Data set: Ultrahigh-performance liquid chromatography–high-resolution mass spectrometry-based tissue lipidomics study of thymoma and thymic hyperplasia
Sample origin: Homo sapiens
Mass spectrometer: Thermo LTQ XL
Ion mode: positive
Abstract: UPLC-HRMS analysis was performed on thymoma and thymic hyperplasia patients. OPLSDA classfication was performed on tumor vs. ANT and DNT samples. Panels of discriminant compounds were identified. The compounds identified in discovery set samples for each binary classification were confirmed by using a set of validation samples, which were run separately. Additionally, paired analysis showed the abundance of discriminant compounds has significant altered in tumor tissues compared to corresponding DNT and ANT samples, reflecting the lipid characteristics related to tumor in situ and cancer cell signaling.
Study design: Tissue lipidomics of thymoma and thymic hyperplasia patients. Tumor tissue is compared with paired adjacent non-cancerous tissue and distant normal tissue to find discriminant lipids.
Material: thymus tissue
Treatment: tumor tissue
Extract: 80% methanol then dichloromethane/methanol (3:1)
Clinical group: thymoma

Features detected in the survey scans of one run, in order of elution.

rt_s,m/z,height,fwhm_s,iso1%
205,434.374,4.7e4,12,18
205,452.517,2.1e4,10,24
206,118.086,8.3e4,7,-
206,139.122,3.8e4,203,-
207,115.122,1.0e5,19,4
207,111.091,8.2e4,24,-
207,195.122,1.6e4,148,-
212,143.154,1.8e4,116,-
212,184.169,1.0e4,112,-
213,116.106,2.7e4,205,-
214,798.562,1.4e4,16,-
214,462.392,1.2e4,8,20
215,537.505,2.4e4,30,16
215,157.133,1.4e4,81,-
215,110.059,1.2e4,147,-
218,141.113,1.2e4,86,-
220,673.525,1.5e4,10,34
221,132.101,7.3e4,9,-
221,184.180,2.9e4,141,-
221,185.164,9.5e3,89,-
221,824.576,9.2e3,16,-
222,498.486,1.9e4,10,28
223,111.091,8.7e4,21,-
223,116.143,3.2e4,125,4
223,592.468,2.3e4,12,31
228,566.452,1.2e4,13,29
229,174.160,8.3e4,31,6
230,118.086,8.4e4,15,-
230,324.216,3.2e4,82,-
230,141.138,2.0e4,123,-
230,269.284,9.8e3,20,-
232,268.300,3.9e4,22,11
233,836.541,1.8e4,23,52
233,311.330,1.4e4,18,-
234,171.149,3.8e4,149,-
234,358.367,2.3e4,64,-
234,182.165,9.4e3,90,-
235,121.122,5.3e4,15,-
235,330.336,2.4e4,147,17
236,530.345,1.8e4,101,-
236,214.089,9.5e3,204,-
238,726.527,2.6e4,8,35
240,512.465,1.9e4,10,30
241,429.404,7.4e4,60,-
241,145.169,4.9e4,14,-
242,118.086,8.0e4,16,-
242,798.561,1.3e4,18,47
243,111.091,7.9e4,9,-
244,132.101,7.4e4,16,-
245,492.459,9.9e3,8,25
248,279.159,5.8e4,245,-
249,492.440,1.1e5,12,23
250,447.382,7.2e4,8,-
250,893.756,9.9e3,8,59
251,391.283,9.0e4,39,13
253,466.533,2.3e4,8,21
253,886.556,1.3e4,11,54
254,111.091,8.3e4,14,-
254,115.122,8.2e4,23,-
254,174.160,7.8e4,33,-
254,367.335,2.0e4,6,19
255,812.540,1.3e4,14,58
255,661.525,1.3e4,8,31
255,504.439,1.0e4,8,36
257,436.341,9.0e4,68,16
259,802.593,1.2e4,9,47
259,492.403,9.7e3,9,-
261,118.086,8.2e4,27,-
263,512.535,1.8e4,12,48
263,800.576,9.4e3,15,37
265,528.532,1.4e4,7,33
265,513.467,1.1e4,9,-
265,283.741,9.5e3,15,-
266,513.518,4.3e4,10,12
266,924.556,1.9e4,9,67
266,128.127,1.5e4,11,-
267,512.473,3.6e4,6,37
267,196.861,1.3e4,8,-
267,824.576,9.9e3,13,-
268,121.122,9.1e4,22,5
268,512.537,2.7e4,11,-
270,608.462,2.8e4,9,25
271,719.568,8.3e4,15,34
271,512.490,4.4e4,5,-
271,788.540,2.0e4,18,52
274,691.536,1.1e4,12,52
275,174.160,8.1e4,25,-
275,118.086,8.1e4,8,-
276,115.122,7.3e4,4,-
276,804.552,7.2e4,11,35
277,177.033,1.1e5,70,-
279,145.169,6.0e4,54,-
281,429.404,8.1e4,55,17
281,418.403,1.3e4,8,22
283,717.553,6.3e4,8,26
283,116.143,3.4e4,80,5
283,900.556,1.3e4,9,52
285,496.507,1.8e4,8,26
286,115.122,8.0e4,13,-
286,726.528,3.2e4,11,34
286,778.535,2.6e4,10,43
286,839.559,1.6e4,20,25
287,572.486,1.3e4,18,29
288,870.597,1.1e4,9,53
289,121.122,8.1e4,17,-
291,436.341,8.8e4,55,-
291,111.091,6.9e4,19,-
292,838.557,4.5e4,14,-
292,819.562,1.9e4,11,45
292,402.348,1.9e4,8,28
292,480.548,1.5e4,7,27
293,628.585,1.0e4,9,43
294,548.517,7.8e4,7,25
296,826.593,3.2e4,15,43
297,745.504,1.2e4,10,39
298,721.583,1.3e4,9,32
299,118.086,7.9e4,20,-
299,686.554,4.1e4,8,26
300,678.505,3.6e4,9,33
302,115.122,6.9e4,15,-
302,574.532,2.3e4,9,36
305,701.524,9.2e3,4,-
306,771.520,1.8e4,9,37
306,723.538,9.8e3,10,35
307,526.518,7.0e4,9,22
307,798.561,2.7e4,9,46
308,728.520,3.6e4,10,32
308,812.519,9.4e3,9,54
311,788.543,1.0e5,8,31
312,594.484,5.4e4,10,25
315,118.086,7.7e4,17,-
316,123.055,4.1e4,79,4
320,121.122,1.0e5,15,-
320,900.558,5.9e4,5,48
320,719.568,3.1e4,8,44
320,369.351,3.0e4,5,-
320,814.556,2.7e4,10,34
320,705.551,2.1e4,12,41
320,754.556,1.2e4,5,-
320,514.291,1.0e4,20,-
320,860.562,9.9e3,7,53
321,790.558,1.1e5,5,33
321,795.563,9.0e4,18,33
321,118.086,8.3e4,76,-
321,1153.718,7.1e4,5,54
321,804.551,2.6e4,10,51
321,946.634,1.3e4,7,59
321,1170.743,1.2e4,6,75
321,840.571,1.0e4,15,57
321,737.578,9.3e3,8,40
322,174.160,8.1e4,24,-
322,115.122,7.5e4,11,-
322,145.169,6.6e4,24,-
322,324.216,2.7e4,17,-
322,840.587,1.5e4,9,52
322,742.535,1.4e4,10,39
323,111.091,6.7e4,14,-
323,704.521,5.2e4,24,31
323,734.567,5.2e4,7,32
323,540.497,2.7e4,8,31
324,826.593,5.4e4,9,50
324,780.584,9.4e3,10,36
325,727.574,4.4e4,6,37
325,672.539,1.2e4,7,27
326,536.502,2.0e4,7,28
327,792.552,7.0e4,9,49
327,384.346,3.6e4,78,-
328,731.497,2.0e4,9,-
329,122.081,2.7e4,16,-
329,134.986,2.1e4,10,-
330,808.510,2.9e4,16,47
330,416.363,2.7e4,11,22
330,238.094,2.5e4,13,-
330,806.508,1.7e4,16,52
331,677.557,8.5e4,8,25
331,265.008,4.1e4,13,-
331,251.143,4.0e4,9,-
331,386.377,3.2e4,8,-
331,265.195,1.3e4,9,-
331,807.497,1.0e4,11,-
331,807.641,1.0e4,11,-
331,850.533,9.9e3,11,-
332,505.758,6.9e4,8,40
332,146.165,5.9e4,16,-
332,223.148,2.9e4,10,-
332,196.864,1.8e4,8,-
332,307.054,1.3e4,10,-
332,191.085,1.1e4,8,-
332,1056.515,1.1e4,8,59
332,198.739,1.0e4,10,-
332,835.528,1.0e4,10,-
332,828.550,9.9e3,8,-
332,338.341,9.6e3,16,-
333,267.982,4.3e4,15,-
333,283.018,4.0e4,10,-
333,922.535,2.7e4,9,56
333,194.060,1.8e4,11,-
333,908.538,1.8e4,8,157
333,861.545,1.8e4,8,151
333,883.529,1.6e4,6,99
333,428.387,1.6e4,10,37
333,841.549,1.6e4,8,112
333,480.750,1.5e4,8,50
333,422.761,1.5e4,7,26
333,201.645,1.3e4,13,-
333,860.527,1.2e4,7,100
333,725.283,1.2e4,8,36
333,325.064,1.1e4,8,-
333,894.540,9.9e3,9,41
333,807.633,9.4e3,12,-
333,962.528,9.4e3,10,64
334,494.564,4.1e4,10,33
334,807.603,2.6e4,12,16
334,885.535,2.2e4,6,82
334,487.038,2.1e4,15,-
334,875.541,1.5e4,10,115
334,756.529,1.4e4,13,59
334,378.999,1.3e4,20,-
334,305.078,1.1e4,14,-
334,836.536,1.1e4,11,84
334,766.536,1.1e4,7,52
334,356.939,9.8e3,17,-
335,806.606,5.2e4,12,39
335,105.042,5.1e4,11,-
335,102.091,4.0e4,136,-
335,806.496,2.0e4,10,-
335,806.619,1.8e4,10,68
335,198.736,1.3e4,6,-
335,834.524,1.1e4,12,-
336,384.934,2.3e4,17,-
336,806.639,1.8e4,10,-
336,756.582,1.6e4,20,-
336,756.519,1.4e4,7,-
336,806.652,1.4e4,15,53
336,990.522,1.4e4,9,-
337,833.586,9.4e4,11,-
337,738.505,3.5e4,9,50
338,196.865,1.8e4,20,-
339,783.560,1.7e4,8,-
339,806.495,1.2e4,5,-
339,273.493,1.0e4,14,-
340,759.521,1.5e4,10,60
340,554.513,1.2e4,7,45
341,785.587,3.2e4,7,32
341,736.582,1.3e4,10,52
341,711.538,9.8e3,6,44
341,157.133,9.3e3,25,-
342,516.424,1.5e4,17,33
342,100.111,1.3e4,16,-
342,828.608,1.0e4,7,46
343,174.160,9.1e4,26,-
343,115.122,8.4e4,13,3
343,132.101,7.1e4,98,-
343,111.091,6.4e4,36,-
343,145.169,6.4e4,33,-
343,692.521,6.2e4,10,42
343,436.341,5.4e4,11,-
343,116.143,3.3e4,35,-
343,125.107,2.0e4,32,-
343,104.106,1.7e4,14,-
343,530.345,1.4e4,14,-
343,143.154,1.0e4,6,-
344,274.274,3.1e4,54,-
344,689.584,2.5e4,8,46
344,466.533,1.8e4,9,35
344,130.158,1.6e4,12,-
345,117.138,2.6e4,13,-
345,689.532,2.2e4,5,44
345,689.592,1.5e4,10,-
345,116.106,1.5e4,16,-
345,430.407,1.2e4,12,-
346,856.583,7.2e4,9,45
346,324.216,2.4e4,12,-
346,782.654,1.4e4,12,44
347,139.122,2.5e4,13,-
347,782.634,1.9e4,10,47
347,184.180,1.7e4,17,-
347,811.601,1.0e4,15,-
348,721.584,6.6e4,11,35
348,782.611,4.1e4,10,-
348,782.524,2.4e4,12,47
348,783.540,2.1e4,12,40
348,782.514,2.0e4,11,57
348,782.641,1.7e4,13,53
348,783.512,1.2e4,11,-
349,898.534,1.2e4,11,-
349,930.603,1.2e4,14,64
350,100.288,3.4e4,8,-
350,878.562,2.1e4,16,-
350,783.532,2.1e4,12,28
350,804.548,1.6e4,13,51
350,195.645,1.4e4,12,-
350,100.399,1.2e4,5,-
350,756.529,1.1e4,10,-
351,882.597,3.7e4,11,49
351,369.350,3.1e4,13,33
351,747.599,3.0e4,10,44
351,810.597,2.0e4,15,-
351,840.571,1.8e4,18,54
351,719.539,1.7e4,20,-
351,814.534,9.3e3,8,63
352,782.506,1.8e4,12,43
352,783.615,1.6e4,4,-
353,540.563,2.2e4,5,-
353,196.866,1.5e4,8,-
354,540.520,1.0e5,12,-
354,784.509,3.7e4,15,51
354,816.586,2.6e4,11,-
355,715.573,6.4e4,12,39
355,714.504,1.2e4,14,53
356,196.862,1.9e4,3,-
356,135.135,1.5e4,11,-
356,824.576,9.2e3,14,41
357,817.590,1.4e4,12,36
357,198.740,1.1e4,10,-
358,540.514,7.7e4,9,37
358,540.557,6.8e4,8,-
358,566.548,6.3e4,11,26
358,540.507,4.6e4,12,33
358,541.551,3.1e4,12,-
358,540.601,1.0e4,10,54
359,852.557,7.9e4,10,39
359,928.587,1.5e4,16,74
360,624.415,3.5e4,10,41
360,540.502,1.6e4,6,36
360,1146.914,1.6e4,8,85
360,196.866,1.4e4,6,-
360,788.540,1.2e4,11,-
362,652.447,7.7e4,10,31
363,718.536,4.1e4,23,39
363,740.556,2.3e4,11,33
364,810.525,3.0e4,20,51
364,660.638,1.2e4,58,-
364,719.593,1.2e4,9,49
365,1192.799,4.5e4,8,77
366,822.597,2.5e4,10,46
367,177.033,9.4e4,35,3
367,772.526,4.6e4,9,35
369,283.299,8.2e4,10,15
369,586.437,8.1e4,8,30
370,241.252,7.0e4,9,8
370,603.463,2.6e4,9,43
371,430.379,4.2e4,6,33
371,760.510,4.1e4,11,-
371,790.573,3.7e4,11,47
371,309.314,1.8e4,10,-
371,659.525,1.2e4,10,47
371,266.284,4.1e4,11,11
372,135.874,2.9e4,8,-
372,135.986,2.2e4,7,-
373,544.456,8.9e4,10,20
373,132.760,5.7e4,8,-
373,132.871,4.0e4,8,-
374,761.514,1.5e4,13,-
374,806.519,1.4e4,5,-
374,806.404,1.0e4,8,104
375,807.546,3.3e4,11,54
375,808.613,1.8e4,13,38
375,922.534,1.5e4,12,-
375,1198.826,1.1e4,9,-
375,198.741,9.9e3,7,-
375,686.555,9.5e3,14,49
376,848.612,2.2e4,9,43
376,790.538,2.1e4,13,-
376,196.866,1.6e4,12,-
376,807.635,1.5e4,10,34
376,201.645,1.4e4,13,29
377,764.556,2.7e4,11,52
377,828.548,2.5e4,10,45
377,718.580,1.1e4,10,-
378,806.601,6.0e4,13,37
378,806.620,3.4e4,9,43
378,807.605,3.1e4,10,-
378,786.526,1.6e4,19,-
378,806.488,1.3e4,10,-
378,806.470,1.1e4,11,52
378,806.687,1.1e4,8,52
379,806.500,2.4e4,11,46
379,807.502,1.3e4,12,-
379,820.581,9.3e3,14,62
380,196.868,1.3e4,6,-
381,576.549,9.4e4,8,26
381,1024.675,7.4e4,9,48
381,691.573,3.1e4,9,40
383,790.556,1.8e4,9,-
383,809.606,1.0e4,11,-
383,823.508,9.4e3,9,60
384,103.111,2.1e4,127,-
384,884.612,1.4e4,18,-
384,1041.701,1.0e4,11,-
384,806.520,9.5e3,4,-
385,429.404,5.5e4,10,-
385,100.111,1.4e4,8,-
388,510.487,1.0e5,6,21
388,555.544,1.9e4,6,36
388,904.587,1.2e4,8,-
390,773.536,6.0e4,15,39
392,704.544,4.5e4,5,-
392,184.073,1.0e4,15,-
393,725.553,6.3e4,16,37
